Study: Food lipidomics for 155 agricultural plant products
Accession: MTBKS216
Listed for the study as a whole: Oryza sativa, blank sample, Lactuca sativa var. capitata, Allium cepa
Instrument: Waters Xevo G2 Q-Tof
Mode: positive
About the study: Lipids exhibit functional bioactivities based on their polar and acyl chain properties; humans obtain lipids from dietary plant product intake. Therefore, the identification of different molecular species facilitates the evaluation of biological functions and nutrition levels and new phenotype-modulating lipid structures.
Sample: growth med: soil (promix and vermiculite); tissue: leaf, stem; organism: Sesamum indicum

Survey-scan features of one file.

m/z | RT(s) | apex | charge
427.382 | 569 | 3.6e2 | -
139.125 | 569 | 2.9e2 | -
930.848 | 569 | 1.6e3 | -
171.145 | 569 | 5.1e2 | -
183.149 | 569 | 3.8e2 | -
411.387 | 569 | 3.5e2 | -
537.435 | 569 | 3.2e2 | -
842.677 | 569 | 2.8e2 | -
536.440 | 570 | 7.8e2 | -
859.810 | 570 | 7.0e2 | -
993.848 | 570 | 5.3e2 | -
823.752 | 570 | 4.2e2 | -
982.868 | 570 | 2.8e2 | -
892.528 | 570 | 5.1e2 | -
427.374 | 570 | 3.7e2 | -
562.549 | 570 | 3.2e2 | -
931.845 | 570 | 1.1e3 | 1
866.808 | 570 | 4.3e2 | -
129.102 | 570 | 3.2e2 | -
906.828 | 571 | 6.4e2 | -
971.885 | 571 | 3.9e2 | -
391.283 | 571 | 1.5e3 | -
856.694 | 571 | 4.5e2 | -
894.535 | 571 | 3.1e2 | -
907.647 | 571 | 5.3e2 | -
171.150 | 571 | 5.0e2 | -
832.791 | 571 | 3.9e2 | -
128.107 | 571 | 4.3e2 | -
562.532 | 571 | 3.8e2 | -
167.030 | 571 | 3.7e2 | -
279.160 | 571 | 2.9e2 | -
859.796 | 572 | 1.4e3 | -
818.758 | 572 | 1.1e3 | -
970.881 | 572 | 2.9e2 | -
547.520 | 572 | 8.8e2 | -
909.643 | 572 | 7.4e2 | -
819.747 | 572 | 7.2e2 | -
972.884 | 572 | 4.9e2 | -
114.089 | 572 | 3.8e2 | -
830.772 | 572 | 3.6e2 | -
301.211 | 572 | 2.8e2 | -
860.804 | 572 | 1.6e3 | -
169.132 | 572 | 1.2e3 | -
888.821 | 572 | 4.8e2 | -
191.182 | 572 | 4.8e2 | -
1051.915 | 572 | 3.5e2 | -
760.581 | 572 | 3.1e2 | -
410.388 | 572 | 1.2e3 | -
872.574 | 572 | 1.1e3 | -
147.928 | 572 | 9.5e2 | -
957.889 | 572 | 7.3e2 | -
285.261 | 572 | 4.9e2 | -
1427.393 | 572 | 4.7e2 | -
155.115 | 572 | 3.4e2 | -
819.768 | 573 | 1.1e3 | -
957.838 | 573 | 7.4e2 | -
149.927 | 573 | 5.9e2 | -
327.304 | 573 | 3.1e2 | -
427.376 | 573 | 5.0e2 | 1
857.719 | 573 | 4.1e2 | -
711.485 | 573 | 3.9e2 | -
824.751 | 573 | 3.8e2 | -
894.560 | 573 | 3.4e2 | -
841.666 | 573 | 3.4e2 | -
810.754 | 573 | 2.8e2 | -
846.802 | 573 | 2.7e2 | -
859.805 | 573 | 1.1e3 | -
860.819 | 573 | 8.9e2 | -
170.132 | 573 | 7.4e2 | -
338.342 | 573 | 4.1e2 | -
537.447 | 573 | 3.7e2 | -
167.033 | 573 | 3.6e2 | -
1050.939 | 573 | 3.1e2 | 1
410.377 | 574 | 6.4e2 | -
171.153 | 574 | 3.1e2 | -
203.178 | 574 | 2.8e2 | -
536.430 | 574 | 1.1e3 | -
855.699 | 574 | 5.8e2 | 1
688.492 | 574 | 4.3e2 | -
971.868 | 574 | 3.7e2 | -
1426.405 | 574 | 3.6e2 | -
301.221 | 574 | 3.2e2 | -
169.134 | 574 | 8.5e2 | -
690.510 | 574 | 3.9e2 | -
972.904 | 574 | 3.6e2 | -
956.865 | 574 | 1.4e3 | -
859.792 | 574 | 9.7e2 | -
188.957 | 574 | 6.6e2 | -
958.878 | 574 | 5.1e2 | -
861.813 | 574 | 5.1e2 | -
190.957 | 575 | 5.8e2 | -
183.148 | 575 | 4.7e2 | -
114.095 | 575 | 2.8e2 | -
819.794 | 575 | 6.5e2 | -
860.790 | 575 | 6.0e2 | 1
171.150 | 575 | 4.2e2 | -
998.906 | 575 | 3.8e2 | -
156.135 | 575 | 3.7e2 | -
1154.193 | 575 | 3.2e2 | -
832.797 | 575 | 2.8e2 | -
125.106 | 575 | 6.5e2 | -
972.883 | 575 | 3.4e2 | -
279.159 | 576 | 4.1e2 | -
932.864 | 576 | 3.8e2 | -
217.195 | 576 | 3.2e2 | -
411.386 | 576 | 2.8e2 | -
183.152 | 576 | 4.7e2 | -
1050.917 | 576 | 3.6e2 | -
536.440 | 576 | 5.7e2 | -
392.285 | 576 | 5.3e2 | -
537.436 | 576 | 3.2e2 | -
118.087 | 576 | 2.9e2 | -
1098.790 | 577 | 6.7e2 | -
1021.871 | 577 | 8.0e2 | -
151.118 | 577 | 2.8e2 | -
1095.778 | 577 | 2.8e2 | -
137.107 | 577 | 3.2e2 | -
1076.944 | 577 | 3.2e2 | -
892.840 | 577 | 3.2e2 | -
545.514 | 578 | 5.0e2 | -
128.111 | 578 | 3.3e2 | -
1096.781 | 578 | 3.1e2 | -
998.927 | 578 | 3.0e2 | -
958.844 | 578 | 5.3e2 | -
171.149 | 578 | 5.2e2 | -
730.991 | 578 | 3.9e2 | -
721.748 | 578 | 3.6e2 | -
767.749 | 578 | 3.2e2 | -
1062.911 | 578 | 8.5e2 | -
957.881 | 578 | 8.3e2 | -
893.524 | 578 | 7.7e2 | -
819.766 | 579 | 4.8e2 | -
1098.735 | 579 | 2.9e2 | -
149.932 | 579 | 7.4e2 | -
114.088 | 579 | 4.8e2 | -
748.616 | 579 | 4.2e2 | -
998.907 | 579 | 3.5e2 | -
958.865 | 579 | 3.3e2 | -
392.280 | 579 | 3.0e2 | -
411.380 | 579 | 2.8e2 | -
1047.924 | 579 | 8.9e2 | -
147.924 | 579 | 6.7e2 | -
958.899 | 579 | 3.1e2 | -
918.842 | 579 | 3.1e2 | -
1048.935 | 579 | 1.6e3 | -
1097.769 | 579 | 4.3e2 | -
207.158 | 579 | 3.1e2 | -
872.578 | 580 | 1.2e3 | -
758.572 | 580 | 6.3e2 | -
1009.892 | 580 | 3.3e2 | -
956.854 | 580 | 1.0e3 | -
729.976 | 580 | 4.6e2 | -
1076.925 | 580 | 3.0e2 | -
856.801 | 580 | 7.9e2 | 1
748.602 | 580 | 7.3e2 | -
279.159 | 580 | 5.6e2 | -
427.378 | 580 | 4.8e2 | -
766.747 | 580 | 4.6e2 | -
301.216 | 581 | 4.8e2 | -
151.125 | 581 | 4.0e2 | -
392.295 | 581 | 3.4e2 | -
170.150 | 581 | 2.9e2 | -
128.108 | 581 | 4.3e2 | -
1050.902 | 581 | 3.2e2 | -
730.471 | 581 | 3.1e2 | -
190.956 | 582 | 4.2e2 | -
429.368 | 582 | 3.4e2 | -
767.757 | 582 | 4.4e2 | -
338.338 | 583 | 5.3e2 | -
855.698 | 583 | 1.6e3 | -
1049.919 | 583 | 1.2e3 | -
766.741 | 583 | 6.0e2 | -
906.837 | 583 | 3.9e2 | -
1048.897 | 584 | 1.4e3 | 1
1137.961 | 584 | 6.6e2 | -
1090.917 | 584 | 5.2e2 | -
766.722 | 584 | 4.8e2 | -
881.837 | 584 | 4.7e2 | -
167.037 | 584 | 4.2e2 | -
1004.857 | 584 | 3.4e2 | -
1109.746 | 584 | 8.8e2 | 1
1025.830 | 584 | 8.0e2 | -
1034.897 | 584 | 5.6e2 | 1
747.601 | 585 | 1.5e3 | -
872.558 | 585 | 8.2e2 | -
1047.900 | 585 | 3.4e2 | -
1461.052 | 585 | 3.0e2 | -
1111.748 | 586 | 1.1e3 | 1
907.851 | 586 | 4.1e2 | -
1027.834 | 586 | 3.7e2 | -
1034.882 | 586 | 3.6e2 | -
171.151 | 586 | 3.3e2 | -
873.603 | 586 | 3.0e2 | -
1026.845 | 586 | 1.1e3 | -
169.129 | 586 | 1.0e3 | -
536.449 | 586 | 6.5e2 | -
125.109 | 587 | 6.8e2 | -
183.148 | 587 | 4.2e2 | -
1136.980 | 587 | 3.3e2 | -
190.958 | 588 | 7.7e2 | -
